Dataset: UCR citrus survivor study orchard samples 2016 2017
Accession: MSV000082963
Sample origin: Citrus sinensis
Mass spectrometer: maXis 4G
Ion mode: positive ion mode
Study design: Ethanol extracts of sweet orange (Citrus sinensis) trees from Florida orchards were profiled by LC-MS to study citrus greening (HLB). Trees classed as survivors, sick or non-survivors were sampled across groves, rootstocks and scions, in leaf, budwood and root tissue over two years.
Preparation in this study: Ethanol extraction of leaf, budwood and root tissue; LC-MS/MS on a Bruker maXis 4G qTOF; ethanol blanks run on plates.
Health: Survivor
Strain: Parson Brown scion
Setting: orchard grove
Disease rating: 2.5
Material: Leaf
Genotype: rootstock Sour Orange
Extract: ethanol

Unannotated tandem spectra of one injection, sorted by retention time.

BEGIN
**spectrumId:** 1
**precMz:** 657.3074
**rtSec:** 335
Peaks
657.3082(1.000)
454.2101(0.017)
453.2115(0.037)
414.1844(0.019)
413.1767(0.149)
355.1337(0.017)
267.1180(0.022)
245.1352(0.021)
227.0851(0.044)
209.0677(0.016)
END

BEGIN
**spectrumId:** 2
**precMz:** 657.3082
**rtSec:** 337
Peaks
657.3076(1.000)
453.2098(0.078)
414.1791(0.037)
413.1754(0.129)
267.1190(0.037)
245.1405(0.031)
227.1280(0.031)
227.0879(0.036)
187.0959(0.029)
169.0823(0.020)
END

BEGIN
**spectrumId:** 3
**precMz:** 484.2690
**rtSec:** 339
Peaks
484.2683(0.950)
467.2421(0.898)
421.2350(0.352)
413.2668(0.375)
403.2281(0.410)
377.2487(1.000)
359.2358(0.843)
327.2300(0.358)
261.1646(0.580)
205.0982(0.472)
END

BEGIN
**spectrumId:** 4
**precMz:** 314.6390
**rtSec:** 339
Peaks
271.1120(0.169)
262.1021(0.194)
261.1616(0.089)
249.1116(0.575)
240.1067(1.000)
218.1172(0.108)
215.0851(0.111)
206.0807(0.219)
193.1058(0.088)
149.0588(0.193)
END

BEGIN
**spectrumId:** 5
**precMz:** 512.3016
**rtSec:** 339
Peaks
512.3031(1.000)
509.3122(0.090)
475.9862(0.090)
438.7006(0.090)
347.8939(0.095)
281.0790(0.126)
251.0667(0.132)
247.1369(0.090)
222.0397(0.095)
147.0318(0.084)
END

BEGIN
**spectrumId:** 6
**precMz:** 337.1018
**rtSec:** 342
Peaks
337.1025(1.000)
330.8757(0.087)
303.1328(0.087)
296.9115(0.125)
276.9019(0.146)
257.0072(0.125)
252.8892(0.125)
210.2461(0.087)
124.1168(0.084)
109.1071(0.116)
END

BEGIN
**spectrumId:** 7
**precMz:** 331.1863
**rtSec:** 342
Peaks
331.1855(1.000)
329.1326(0.072)
309.9027(0.033)
300.1288(0.031)
299.1301(0.067)
290.2713(0.036)
252.0668(0.031)
203.0449(0.054)
193.9484(0.034)
149.0587(0.104)
END

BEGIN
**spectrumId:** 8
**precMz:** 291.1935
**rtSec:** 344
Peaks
291.1961(1.000)
276.0763(0.108)
275.0685(0.194)
268.7973(0.114)
251.0687(0.311)
231.9327(0.105)
213.9165(0.108)
207.1362(0.473)
171.1175(0.102)
147.0804(0.111)
END

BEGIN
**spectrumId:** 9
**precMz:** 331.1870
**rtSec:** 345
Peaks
331.1885(1.000)
329.1275(0.172)
273.1159(0.196)
264.1135(0.268)
259.0629(0.184)
252.1062(0.232)
246.0840(0.148)
243.0961(0.424)
234.0937(0.384)
149.0559(0.324)
END

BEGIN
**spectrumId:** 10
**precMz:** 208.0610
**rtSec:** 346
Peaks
208.0595(1.000)
194.9988(0.317)
194.0453(0.892)
189.0439(0.325)
185.0483(0.833)
184.9681(0.283)
155.0345(0.350)
149.0943(0.417)
128.9512(0.342)
84.9581(0.983)
END

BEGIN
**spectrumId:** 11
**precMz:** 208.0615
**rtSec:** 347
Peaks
208.0607(0.608)
206.0619(0.214)
205.0386(0.108)
199.0694(0.101)
194.0510(0.667)
185.1070(0.089)
185.0446(1.000)
182.0788(0.089)
171.0377(0.127)
143.9991(0.127)
END

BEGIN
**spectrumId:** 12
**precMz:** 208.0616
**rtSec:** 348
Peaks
208.0611(0.771)
206.0565(0.230)
204.0574(0.151)
200.0452(0.166)
194.0505(0.568)
185.0456(1.000)
176.0425(0.154)
173.0518(0.166)
156.0241(0.275)
84.9599(0.145)
END

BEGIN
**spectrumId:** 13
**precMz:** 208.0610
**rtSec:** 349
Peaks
208.0612(0.771)
200.0501(0.213)
199.0330(0.244)
194.0502(0.274)
186.9626(0.173)
185.0447(1.000)
176.0393(0.279)
170.0186(0.249)
143.9932(0.310)
125.9848(0.274)
END

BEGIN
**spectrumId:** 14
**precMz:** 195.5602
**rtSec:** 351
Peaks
193.0525(0.802)
192.9831(0.249)
182.0492(0.322)
181.0881(0.373)
179.0445(0.813)
174.9765(0.322)
170.0400(1.000)
161.0362(1.000)
155.0796(0.260)
152.0282(0.305)
END

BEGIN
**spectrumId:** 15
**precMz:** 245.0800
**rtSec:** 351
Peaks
245.0819(0.664)
229.0939(0.206)
229.0563(0.115)
223.0662(0.097)
203.0695(1.000)
203.0246(0.091)
199.0757(0.158)
187.0396(0.212)
175.0385(0.191)
83.0817(0.097)
END

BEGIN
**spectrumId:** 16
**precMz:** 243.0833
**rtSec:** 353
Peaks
241.0823(0.356)
229.0865(0.201)
227.0705(0.712)
224.0860(0.295)
209.0516(0.228)
201.0563(0.349)
175.0378(1.000)
154.9975(0.235)
153.0663(0.228)
113.9585(0.477)
END

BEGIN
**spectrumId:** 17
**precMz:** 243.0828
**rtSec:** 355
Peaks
230.0048(0.278)
227.0688(0.734)
217.0927(0.222)
215.0686(0.309)
203.0753(0.309)
189.0181(0.284)
175.0374(1.000)
171.0428(0.296)
113.9622(0.469)
97.9893(0.346)
END

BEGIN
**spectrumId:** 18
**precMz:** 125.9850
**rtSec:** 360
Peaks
122.0097(0.064)
102.9691(0.188)
84.9582(1.000)
78.9818(0.113)
END

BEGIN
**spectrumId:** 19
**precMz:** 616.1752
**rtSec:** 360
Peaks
616.1741(1.000)
614.1884(0.125)
561.8626(0.044)
558.1666(0.129)
557.1633(0.366)
555.1680(0.047)
499.1481(0.074)
498.1541(0.147)
497.1374(0.046)
483.1276(0.050)
END

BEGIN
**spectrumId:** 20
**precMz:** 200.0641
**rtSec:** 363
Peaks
200.0629(0.172)
186.0541(0.633)
185.0455(0.195)
177.0485(1.000)
175.9689(0.176)
168.0425(0.332)
167.0410(0.188)
159.0404(0.578)
156.0744(0.152)
128.0613(0.188)
END

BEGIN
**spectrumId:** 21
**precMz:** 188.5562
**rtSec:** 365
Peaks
179.0309(0.359)
177.0449(1.000)
176.0783(0.330)
176.0403(0.408)
175.9741(0.437)
170.0387(0.301)
168.0418(0.408)
161.0613(0.514)
160.0515(0.349)
131.0474(0.427)
END

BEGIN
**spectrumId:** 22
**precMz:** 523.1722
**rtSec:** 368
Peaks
401.1248(0.017)
299.0899(0.059)
296.0814(0.019)
287.0852(0.017)
283.0923(0.026)
282.0801(0.026)
281.0775(0.177)
266.0858(0.128)
265.0824(1.000)
260.0983(0.017)
END

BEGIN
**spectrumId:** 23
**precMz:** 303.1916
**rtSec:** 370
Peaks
303.1935(0.646)
261.1862(0.136)
244.1757(0.112)
243.1708(1.000)
203.1762(0.122)
147.1158(0.108)
141.0504(0.151)
121.1044(0.088)
107.0829(0.127)
81.0301(0.901)
END

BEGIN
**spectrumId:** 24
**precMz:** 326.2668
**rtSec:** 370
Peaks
285.1064(0.094)
270.0738(1.000)
266.1140(0.077)
255.0469(0.091)
213.0520(0.077)
207.0134(0.091)
203.1833(0.096)
168.0755(0.075)
147.8588(0.084)
111.1135(0.065)
END

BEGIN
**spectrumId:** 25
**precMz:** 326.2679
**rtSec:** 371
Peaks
272.0565(0.143)
271.0769(0.165)
270.0783(1.000)
270.0441(0.165)
256.0535(0.134)
255.0539(0.264)
248.0090(0.117)
239.0665(0.151)
228.0588(0.117)
163.1471(0.113)
END

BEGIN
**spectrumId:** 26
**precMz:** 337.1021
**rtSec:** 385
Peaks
337.1045(1.000)
312.9246(0.079)
309.8971(0.110)
308.8998(0.113)
294.9112(0.096)
273.0016(0.079)
269.7181(0.082)
250.9083(0.102)
200.8845(0.096)
184.0701(0.085)
END

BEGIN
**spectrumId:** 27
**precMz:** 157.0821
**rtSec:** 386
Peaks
157.0812(1.000)
153.0164(0.064)
151.9580(0.100)
142.9811(0.210)
138.0886(0.046)
133.9750(0.182)
125.0003(0.268)
120.0214(0.100)
115.9564(0.052)
106.9894(0.085)
END

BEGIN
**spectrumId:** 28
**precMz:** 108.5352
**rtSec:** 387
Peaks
106.0176(0.163)
98.0034(0.175)
96.0097(0.518)
95.0184(0.289)
91.0280(0.193)
87.0033(1.000)
86.0036(0.235)
81.0308(0.102)
END

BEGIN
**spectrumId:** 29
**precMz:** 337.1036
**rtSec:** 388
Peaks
337.1008(1.000)
298.9140(0.111)
296.0048(0.121)
295.9125(0.091)
294.9186(0.108)
281.8770(0.111)
281.0384(0.088)
242.8923(0.091)
192.0142(0.121)
123.0924(0.088)
END

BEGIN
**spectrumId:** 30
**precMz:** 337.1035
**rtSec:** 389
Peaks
337.1018(1.000)
297.9270(0.109)
294.8981(0.102)
275.0046(0.096)
263.0197(0.102)
259.1106(0.129)
235.1924(0.096)
201.9682(0.106)
196.0810(0.119)
173.0070(0.116)
END

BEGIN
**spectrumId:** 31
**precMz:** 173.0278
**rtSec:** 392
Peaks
170.0435(0.357)
152.0247(0.229)
151.9369(0.101)
150.0132(1.000)
149.9425(0.185)
147.0413(0.145)
139.0723(0.141)
132.9004(0.106)
131.9273(0.154)
122.0186(0.234)
END

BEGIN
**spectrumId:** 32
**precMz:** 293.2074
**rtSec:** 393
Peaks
293.2071(1.000)
281.9302(0.087)
271.1118(0.082)
269.0788(0.091)
262.1297(0.071)
260.9213(0.076)
251.0656(0.102)
214.9850(0.096)
148.0634(0.073)
97.1003(0.067)
END

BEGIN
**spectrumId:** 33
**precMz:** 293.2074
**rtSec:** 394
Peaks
293.2080(1.000)
277.9168(0.042)
270.0812(0.034)
269.0741(0.145)
262.9159(0.034)
260.9141(0.070)
251.0629(0.114)
235.1978(0.074)
177.0366(0.046)
154.0254(0.047)
END

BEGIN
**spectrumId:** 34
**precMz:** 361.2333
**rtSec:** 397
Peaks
361.2356(1.000)
342.9831(0.142)
338.8961(0.470)
308.9062(0.174)
283.8930(0.142)
260.1661(0.312)
259.1721(0.490)
212.9204(0.125)
163.0722(0.170)
119.0834(0.130)
END

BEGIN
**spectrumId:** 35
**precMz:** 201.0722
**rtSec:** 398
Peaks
201.0737(0.678)
192.0668(0.375)
187.0588(0.659)
178.0577(1.000)
176.9835(0.259)
174.0658(0.195)
169.0516(0.268)
160.0597(0.283)
158.9687(0.210)
149.0369(0.239)
END

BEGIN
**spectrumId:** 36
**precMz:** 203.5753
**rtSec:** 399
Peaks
201.0710(0.932)
200.8022(0.075)
192.0667(0.117)
190.0647(0.264)
187.0607(0.836)
178.1997(0.080)
178.0563(1.000)
171.9831(0.083)
169.0529(0.167)
151.0455(0.172)
END

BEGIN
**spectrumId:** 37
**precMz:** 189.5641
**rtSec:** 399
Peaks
187.0632(0.925)
185.0610(0.275)
179.0468(0.337)
178.0533(1.000)
169.0611(0.425)
134.9416(0.350)
131.0464(0.450)
131.0277(0.325)
121.9202(0.312)
117.0383(0.375)
END

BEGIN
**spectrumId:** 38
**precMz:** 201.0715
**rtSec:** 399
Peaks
201.0693(0.228)
199.0617(0.152)
192.0578(0.129)
188.1068(0.123)
187.0613(0.965)
178.0544(1.000)
176.9776(0.292)
175.0350(0.137)
160.0457(0.170)
155.0792(0.129)
END

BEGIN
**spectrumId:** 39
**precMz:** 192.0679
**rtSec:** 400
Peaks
192.0673(0.136)
190.0651(0.423)
189.9910(0.072)
189.0578(0.114)
187.0610(0.748)
182.0779(0.074)
181.0665(0.231)
178.0555(1.000)
147.9937(0.088)
132.0227(0.085)
END

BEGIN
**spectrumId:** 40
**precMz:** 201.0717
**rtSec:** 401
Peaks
201.0724(0.199)
198.0550(0.147)
194.9899(0.247)
192.0713(0.192)
187.0620(0.524)
179.0621(0.130)
178.0559(1.000)
176.9792(0.418)
169.0503(0.277)
168.0098(0.130)
END

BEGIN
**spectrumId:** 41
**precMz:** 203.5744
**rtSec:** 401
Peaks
201.0722(0.797)
199.0674(0.188)
192.0713(0.101)
190.0642(0.273)
187.0621(0.429)
187.0163(0.076)
184.0555(0.077)
178.0575(1.000)
169.0504(0.141)
149.0373(0.094)
END

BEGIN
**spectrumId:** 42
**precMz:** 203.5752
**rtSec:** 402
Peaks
202.0628(0.177)
201.0709(0.460)
200.1887(0.159)
192.0752(0.155)
190.0941(0.142)
190.0649(0.146)
187.0626(0.982)
178.0537(1.000)
169.0490(0.288)
121.0934(0.133)
END

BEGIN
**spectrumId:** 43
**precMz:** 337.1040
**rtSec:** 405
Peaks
337.1013(0.591)
335.1268(1.000)
330.9179(0.062)
312.9322(0.065)
294.9150(0.091)
265.9394(0.097)
261.0714(0.065)
210.0755(0.077)
206.8855(0.060)
189.0839(0.067)
END

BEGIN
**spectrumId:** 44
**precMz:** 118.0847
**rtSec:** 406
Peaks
118.0840(1.000)
116.0405(0.065)
113.0438(0.075)
END

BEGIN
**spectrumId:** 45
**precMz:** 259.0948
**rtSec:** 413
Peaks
259.0968(1.000)
252.9488(0.102)
241.0820(0.070)
234.9424(0.067)
229.0504(0.164)
227.0717(0.060)
205.0454(0.175)
194.9031(0.072)
189.0528(0.116)
177.0524(0.065)
END

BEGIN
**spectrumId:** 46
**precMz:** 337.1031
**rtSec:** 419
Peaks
337.1053(1.000)
330.9173(0.111)
314.9192(0.076)
310.1385(0.081)
308.8949(0.076)
307.8919(0.091)
302.9005(0.074)
269.9141(0.158)
247.0117(0.084)
85.1002(0.079)
END

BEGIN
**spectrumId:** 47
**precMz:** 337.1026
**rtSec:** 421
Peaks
337.1046(1.000)
335.1275(0.141)
308.9000(0.125)
302.9034(0.084)
276.9690(0.081)
275.0806(0.101)
252.9273(0.094)
212.1155(0.081)
212.0628(0.118)
133.1009(0.098)
END

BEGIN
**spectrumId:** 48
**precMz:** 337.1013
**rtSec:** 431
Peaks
337.1018(1.000)
327.0735(0.114)
312.9153(0.127)
309.9079(0.140)
308.9140(0.271)
270.0768(0.123)
264.9826(0.127)
244.0447(0.106)
226.9284(0.119)
192.9437(0.123)
END

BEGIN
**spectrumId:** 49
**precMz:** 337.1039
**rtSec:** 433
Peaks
337.1043(1.000)
330.9184(0.142)
324.9034(0.191)
310.1079(0.260)
308.9035(0.142)
307.0718(0.134)
284.0847(0.195)
282.0726(0.276)
270.9205(0.134)
256.0606(0.179)
END

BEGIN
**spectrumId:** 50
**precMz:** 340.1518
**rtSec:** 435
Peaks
340.1569(1.000)
315.8821(0.111)
310.0921(0.167)
310.0493(0.100)
308.1201(0.089)
284.0909(0.170)
282.0719(0.176)
265.0829(0.092)
193.0932(0.095)
150.9658(0.084)
END

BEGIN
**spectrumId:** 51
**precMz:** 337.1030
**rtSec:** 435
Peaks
337.1031(1.000)
323.6904(0.151)
306.8980(0.101)
297.9263(0.104)
296.2533(0.091)
284.0919(0.085)
282.0627(0.139)
279.0825(0.095)
256.0535(0.167)
225.1060(0.088)
END

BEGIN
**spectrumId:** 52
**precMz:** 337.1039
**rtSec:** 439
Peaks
337.1021(1.000)
331.9171(0.097)
309.9054(0.092)
303.8236(0.092)
299.9091(0.082)
292.8948(0.082)
269.0722(0.092)
231.8958(0.102)
222.1050(0.087)
159.0652(0.102)
END

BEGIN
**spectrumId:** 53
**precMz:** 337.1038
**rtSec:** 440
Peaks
337.1058(1.000)
328.3838(0.070)
315.1571(0.077)
308.9041(0.095)
285.1727(0.087)
269.0639(0.065)
267.2892(0.090)
239.1310(0.085)
177.0221(0.067)
98.9820(0.062)
END

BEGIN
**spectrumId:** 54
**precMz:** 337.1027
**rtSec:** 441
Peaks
337.1022(1.000)
310.9206(0.129)
302.9040(0.151)
299.9053(0.196)
294.9077(0.133)
286.1533(0.147)
252.9021(0.156)
232.9785(0.138)
116.9608(0.147)
85.0986(0.182)
END

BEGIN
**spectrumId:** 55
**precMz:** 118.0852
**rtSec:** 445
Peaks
118.0849(1.000)
98.9720(0.042)
END

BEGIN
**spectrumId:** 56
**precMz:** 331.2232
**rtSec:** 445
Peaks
331.2237(0.548)
329.2126(0.097)
290.8899(0.122)
248.9414(0.144)
244.1753(0.122)
243.1711(1.000)
169.0826(0.172)
163.1467(0.107)
111.0391(0.509)
81.0300(0.607)
END

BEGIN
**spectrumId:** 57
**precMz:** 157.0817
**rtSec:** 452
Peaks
157.0830(1.000)
154.0454(0.060)
153.0639(0.070)
151.9771(0.040)
142.9820(0.080)
133.9806(0.123)
115.9518(0.055)
113.9932(0.045)
106.9901(0.118)
74.9300(0.045)
END

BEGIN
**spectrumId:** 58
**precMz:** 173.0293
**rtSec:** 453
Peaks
161.0415(0.089)
150.0131(1.000)
143.9999(0.122)
140.0271(0.070)
137.9582(0.114)
133.9272(0.078)
131.9991(0.089)
END

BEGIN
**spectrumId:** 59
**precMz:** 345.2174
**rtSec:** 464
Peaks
345.2188(1.000)
320.9547(0.040)
317.0035(0.043)
305.9753(0.040)
300.9022(0.049)
242.0444(0.040)
233.0907(0.494)
197.0689(0.046)
163.0756(0.058)
120.9651(0.461)
END

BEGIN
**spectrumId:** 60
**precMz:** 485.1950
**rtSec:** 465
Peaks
485.1967(0.820)
443.2074(0.105)
377.1000(0.125)
363.0846(0.103)
283.1317(0.265)
255.0979(0.109)
203.0687(0.233)
190.0567(0.126)
189.0533(1.000)
131.0486(0.145)
END

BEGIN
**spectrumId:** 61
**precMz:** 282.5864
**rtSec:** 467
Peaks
280.0854(0.294)
272.0816(0.075)
271.0789(1.000)
265.0603(0.039)
262.0719(0.270)
261.0610(0.039)
225.0896(0.074)
177.0502(0.072)
168.0588(0.058)
122.1660(0.040)
END

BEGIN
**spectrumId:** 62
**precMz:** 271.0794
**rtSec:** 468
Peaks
271.0826(1.000)
268.9341(0.235)
262.7420(0.116)
262.0748(0.321)
252.9621(0.134)
230.9383(0.116)
225.0872(0.134)
194.9575(0.131)
172.9498(0.149)
158.9298(0.119)
END

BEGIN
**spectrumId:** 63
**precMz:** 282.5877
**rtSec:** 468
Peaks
280.0845(0.590)
272.0887(0.082)
271.0783(1.000)
264.0695(0.102)
262.0742(0.332)
227.0683(0.088)
225.0886(0.071)
185.0287(0.064)
183.0796(0.085)
168.0435(0.063)
END

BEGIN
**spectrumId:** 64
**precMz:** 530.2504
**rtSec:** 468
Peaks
486.2080(0.165)
486.1544(0.088)
485.1972(0.865)
377.0966(0.077)
363.0823(0.098)
283.1303(0.207)
203.0703(0.186)
190.0575(0.158)
189.0532(1.000)
131.0457(0.102)
END

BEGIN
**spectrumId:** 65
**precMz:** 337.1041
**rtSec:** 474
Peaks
337.1048(1.000)
315.8887(0.109)
308.9042(0.106)
282.9188(0.088)
279.0807(0.122)
274.0888(0.103)
265.8734(0.109)
263.9279(0.091)
224.9654(0.081)
132.0535(0.103)
END

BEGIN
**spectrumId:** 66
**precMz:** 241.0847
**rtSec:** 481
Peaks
236.0826(0.171)
218.0663(0.530)
218.0263(0.257)
200.0554(0.266)
195.0523(1.000)
177.0405(0.727)
163.1504(0.168)
159.0320(0.204)
139.9946(0.135)
135.1124(0.316)
END

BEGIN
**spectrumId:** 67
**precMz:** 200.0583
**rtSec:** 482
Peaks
195.0519(1.000)
190.1141(0.046)
185.0789(0.043)
177.0453(0.294)
175.9743(0.044)
159.0291(0.277)
147.1141(0.073)
141.0214(0.191)
116.9348(0.040)
95.0887(0.046)
END

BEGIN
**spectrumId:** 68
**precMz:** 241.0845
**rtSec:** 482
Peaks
241.0851(0.144)
235.0816(0.195)
218.0686(1.000)
218.0300(0.304)
200.0474(0.139)
195.0545(0.653)
177.0426(0.316)
159.0300(0.291)
141.0223(0.220)
95.0843(0.137)
END

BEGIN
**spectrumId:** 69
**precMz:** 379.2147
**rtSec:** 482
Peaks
379.2104(1.000)
377.1699(0.081)
344.0300(0.138)
303.0861(0.117)
265.0632(0.113)
213.0584(0.101)
195.0527(0.215)
177.0381(0.146)
163.1503(0.073)
141.0226(0.194)
END

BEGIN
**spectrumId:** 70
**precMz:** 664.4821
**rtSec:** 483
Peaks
379.2149(0.060)
346.2416(0.135)
345.2387(1.000)
261.1818(0.029)
243.1707(0.196)
221.1895(0.053)
203.1779(0.084)
163.1473(0.103)
125.0559(0.088)
81.0305(0.070)
END

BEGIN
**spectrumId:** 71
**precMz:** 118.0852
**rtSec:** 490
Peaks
118.0855(1.000)
117.9566(0.129)
117.0734(0.072)
116.9932(0.034)
116.9708(0.106)
END

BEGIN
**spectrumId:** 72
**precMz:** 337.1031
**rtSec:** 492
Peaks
337.1016(1.000)
322.7351(0.083)
316.0458(0.113)
313.9175(0.089)
312.9281(0.142)
308.9098(0.122)
304.9041(0.095)
301.0260(0.089)
270.8890(0.089)
239.0191(0.098)
END

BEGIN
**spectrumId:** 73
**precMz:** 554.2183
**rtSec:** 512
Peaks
554.2153(1.000)
509.5020(0.052)
388.9074(0.055)
339.1097(0.069)
338.1027(0.292)
311.1090(0.075)
310.1043(0.229)
268.1026(0.102)
267.0478(0.047)
153.0654(0.044)
END

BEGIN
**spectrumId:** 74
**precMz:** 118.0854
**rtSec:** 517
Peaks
118.0853(1.000)
111.1949(0.045)
END

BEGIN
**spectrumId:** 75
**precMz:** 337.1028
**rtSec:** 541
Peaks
337.1020(1.000)
335.1997(0.128)
309.7552(0.123)
292.9109(0.233)
260.9094(0.155)
259.0940(0.146)
229.0917(0.119)
174.9710(0.146)
113.0487(0.173)
99.9736(0.169)
END

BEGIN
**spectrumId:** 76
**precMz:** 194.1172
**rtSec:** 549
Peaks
194.1156(1.000)
171.0872(0.132)
170.0350(0.255)
167.0688(0.127)
161.0333(0.113)
137.0681(0.108)
136.0871(0.196)
134.0705(0.118)
128.0591(0.118)
102.9451(0.098)
END

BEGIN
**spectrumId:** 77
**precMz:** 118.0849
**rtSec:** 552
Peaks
118.0825(1.000)
96.9897(0.098)
96.9479(0.080)
94.9427(0.113)
86.0048(0.084)
END

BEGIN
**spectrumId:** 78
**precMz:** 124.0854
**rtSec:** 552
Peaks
124.0848(1.000)
102.9598(0.103)
100.0291(0.056)
84.9599(0.153)
END

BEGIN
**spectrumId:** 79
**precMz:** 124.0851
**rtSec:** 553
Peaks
124.0850(1.000)
120.9853(0.054)
100.0311(0.095)
84.9591(0.062)
84.9356(0.052)
END

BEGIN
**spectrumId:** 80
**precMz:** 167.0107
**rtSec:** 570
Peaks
146.1926(0.140)
144.9964(0.140)
143.9962(0.318)
143.9707(0.140)
125.9833(0.178)
124.0867(0.203)
124.0310(0.105)
102.9669(0.119)
84.9807(0.129)
84.9594(1.000)
END

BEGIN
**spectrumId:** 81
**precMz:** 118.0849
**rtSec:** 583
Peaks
118.0847(1.000)
97.0118(0.047)
76.9305(0.087)
75.0525(0.033)
END

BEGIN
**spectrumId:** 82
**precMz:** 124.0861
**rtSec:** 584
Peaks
124.0859(1.000)
84.9564(0.029)
END

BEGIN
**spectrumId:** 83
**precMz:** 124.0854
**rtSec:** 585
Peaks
124.0857(1.000)
120.9796(0.034)
116.9672(0.022)
115.9618(0.066)
107.0532(0.040)
102.9654(0.029)
100.0290(0.048)
90.0193(0.043)
84.9601(0.096)
83.0626(0.077)
END

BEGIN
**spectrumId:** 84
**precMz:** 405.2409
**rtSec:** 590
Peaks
405.2376(0.750)
283.1337(0.259)
281.1212(0.231)
269.1115(0.676)
255.1014(1.000)
243.0944(0.333)
229.0871(0.495)
203.0696(0.370)
189.0550(0.727)
131.0465(0.384)
END

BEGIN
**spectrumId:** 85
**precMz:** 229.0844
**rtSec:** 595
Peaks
229.0872(1.000)
214.0623(0.053)
213.0545(0.117)
203.0993(0.043)
193.1013(0.041)
188.0819(0.045)
187.0368(0.057)
175.0379(0.194)
169.0724(0.041)
131.0457(0.062)
END

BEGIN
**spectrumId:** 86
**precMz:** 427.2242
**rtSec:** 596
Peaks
427.2221(1.000)
398.0145(0.089)
385.0084(0.086)
357.8591(0.094)
329.8860(0.151)
322.8595(0.078)
249.9185(0.089)
217.1215(0.092)
192.9040(0.089)
167.0156(0.092)
END

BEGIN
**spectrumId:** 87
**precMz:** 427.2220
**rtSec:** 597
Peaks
427.2250(1.000)
391.6596(0.090)
382.9521(0.106)
338.9938(0.094)
331.3428(0.116)
322.8791(0.135)
299.9168(0.123)
290.8934(0.235)
274.9399(0.097)
160.0318(0.087)
END

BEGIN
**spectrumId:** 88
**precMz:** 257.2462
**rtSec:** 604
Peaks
257.2480(1.000)
252.9468(0.109)
239.2314(0.099)
229.0486(0.116)
227.0719(0.191)
205.0446(0.135)
181.1582(0.106)
174.9198(0.109)
147.0470(0.096)
125.0972(0.092)
END

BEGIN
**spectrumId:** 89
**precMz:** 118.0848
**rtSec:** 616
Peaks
118.0850(1.000)
114.9610(0.040)
98.8957(0.042)
85.9454(0.067)
END

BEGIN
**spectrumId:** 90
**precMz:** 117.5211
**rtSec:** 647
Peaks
115.9613(1.000)
END

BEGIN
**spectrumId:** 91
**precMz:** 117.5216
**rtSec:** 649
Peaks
94.9440(0.222)
76.9300(1.000)
END

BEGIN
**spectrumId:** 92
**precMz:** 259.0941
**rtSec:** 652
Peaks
252.9513(0.809)
248.9366(0.349)
244.0770(0.349)
234.7799(0.365)
231.0945(0.460)
229.0550(1.000)
217.0550(0.492)
205.0472(0.555)
200.1219(0.524)
192.9379(0.413)
END

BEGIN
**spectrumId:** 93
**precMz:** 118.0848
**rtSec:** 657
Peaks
118.0846(1.000)
94.9413(0.053)
92.0489(0.074)
END

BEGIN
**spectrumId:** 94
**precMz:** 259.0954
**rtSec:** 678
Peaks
259.0970(1.000)
252.9553(0.131)
251.9498(0.088)
251.9036(0.076)
235.9044(0.061)
229.0489(0.439)
227.0619(0.058)
217.0842(0.079)
173.8801(0.082)
135.9661(0.101)
END

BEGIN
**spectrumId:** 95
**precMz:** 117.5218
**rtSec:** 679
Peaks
105.0147(1.000)
102.9381(0.689)
94.9406(0.896)
76.9316(0.724)
END

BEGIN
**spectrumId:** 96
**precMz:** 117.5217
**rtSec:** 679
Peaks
115.5275(1.000)
76.9314(0.593)
END

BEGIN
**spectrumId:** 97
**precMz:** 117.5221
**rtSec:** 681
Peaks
104.9257(0.428)
94.9415(0.286)
76.9335(1.000)
END

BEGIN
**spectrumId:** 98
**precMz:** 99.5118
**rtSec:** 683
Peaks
98.0081(1.000)
97.0056(0.939)
88.0635(0.449)
END

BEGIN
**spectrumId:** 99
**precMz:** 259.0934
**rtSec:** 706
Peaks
252.9465(0.489)
244.1271(0.600)
243.0699(1.000)
240.1960(0.600)
217.0474(0.867)
205.0500(0.489)
190.9002(0.511)
188.0296(0.511)
143.0082(0.645)
131.9729(0.534)
END

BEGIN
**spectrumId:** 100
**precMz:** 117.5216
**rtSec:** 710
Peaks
115.9628(0.257)
76.9330(1.000)
END

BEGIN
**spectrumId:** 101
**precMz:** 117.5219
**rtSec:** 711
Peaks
117.9771(0.487)
117.9537(0.225)
116.9926(0.261)
116.9733(1.000)
END

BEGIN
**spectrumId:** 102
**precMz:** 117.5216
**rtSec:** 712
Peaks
115.9633(0.559)
113.8984(1.000)
102.9437(0.500)
76.9306(0.647)
END

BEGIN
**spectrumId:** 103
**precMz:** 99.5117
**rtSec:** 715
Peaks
98.0062(0.641)
97.0284(0.393)
97.0102(1.000)
88.0031(0.292)
END

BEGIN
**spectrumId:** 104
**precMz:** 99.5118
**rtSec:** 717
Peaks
98.0099(0.255)
97.0098(1.000)
88.0041(0.416)
78.9986(0.212)
END

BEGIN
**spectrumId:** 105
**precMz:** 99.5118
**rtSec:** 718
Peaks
97.0081(1.000)
88.0043(0.384)
END

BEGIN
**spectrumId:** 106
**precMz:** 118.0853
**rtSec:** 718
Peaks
118.0853(1.000)
76.9285(0.047)
END

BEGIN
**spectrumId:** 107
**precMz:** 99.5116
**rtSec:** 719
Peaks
99.5110(1.000)
97.0081(0.743)
87.9983(0.429)
END

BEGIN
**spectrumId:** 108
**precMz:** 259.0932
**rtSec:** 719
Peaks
259.0926(1.000)
253.8793(0.076)
244.0724(0.127)
235.8920(0.149)
230.1318(0.089)
227.0666(0.132)
220.8795(0.078)
205.0559(0.097)
186.9998(0.076)
178.0562(0.097)
END

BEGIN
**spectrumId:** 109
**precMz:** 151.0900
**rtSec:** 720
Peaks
151.0882(1.000)
135.0660(0.722)
133.0744(0.722)
132.0995(0.472)
128.0112(0.528)
111.0648(0.861)
110.0710(0.778)
81.9211(0.694)
79.0479(0.666)
END

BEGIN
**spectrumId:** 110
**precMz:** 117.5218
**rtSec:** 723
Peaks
94.9405(0.567)
92.9491(1.000)
76.9315(0.967)
END

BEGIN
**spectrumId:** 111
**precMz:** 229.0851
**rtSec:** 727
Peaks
229.0865(1.000)
214.0641(0.217)
213.0526(0.199)
211.0689(0.120)
201.1102(0.093)
197.0522(0.075)
187.0372(0.114)
169.0607(0.072)
163.0944(0.090)
107.0642(0.072)
END

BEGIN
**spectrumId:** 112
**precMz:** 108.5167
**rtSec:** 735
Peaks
106.0111(1.000)
98.0109(0.441)
80.9311(0.323)
END

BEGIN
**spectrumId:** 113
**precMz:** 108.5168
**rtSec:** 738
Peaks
108.5179(0.673)
100.5071(0.461)
99.5134(0.461)
98.0175(0.673)
97.0071(1.000)
95.5139(0.981)
END

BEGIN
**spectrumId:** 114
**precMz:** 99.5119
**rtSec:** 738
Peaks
98.0071(0.126)
97.0085(1.000)
END

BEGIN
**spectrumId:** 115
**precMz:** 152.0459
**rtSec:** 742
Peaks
152.0480(1.000)
135.9255(0.144)
135.0894(0.227)
133.0833(0.227)
130.0183(0.309)
111.0659(0.175)
110.0833(0.278)
110.0713(0.155)
84.0783(0.248)
END

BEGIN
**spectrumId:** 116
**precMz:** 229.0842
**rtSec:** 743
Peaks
229.0862(1.000)
202.0978(0.089)
201.0863(0.083)
175.0447(0.102)
172.0498(0.076)
163.9713(0.086)
145.9519(0.083)
142.0773(0.086)
141.9538(0.080)
119.9763(0.169)
END

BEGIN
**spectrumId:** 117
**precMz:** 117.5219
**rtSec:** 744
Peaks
115.9646(0.457)
110.9568(0.486)
102.9559(0.457)
76.9340(1.000)
75.9491(0.800)
END

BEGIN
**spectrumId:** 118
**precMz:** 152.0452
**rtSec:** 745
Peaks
152.0453(1.000)
141.0101(0.102)
133.9286(0.068)
124.0833(0.152)
121.0226(0.078)
120.0237(0.152)
118.9652(0.099)
111.0195(0.317)
109.0770(0.075)
83.0586(0.155)
END
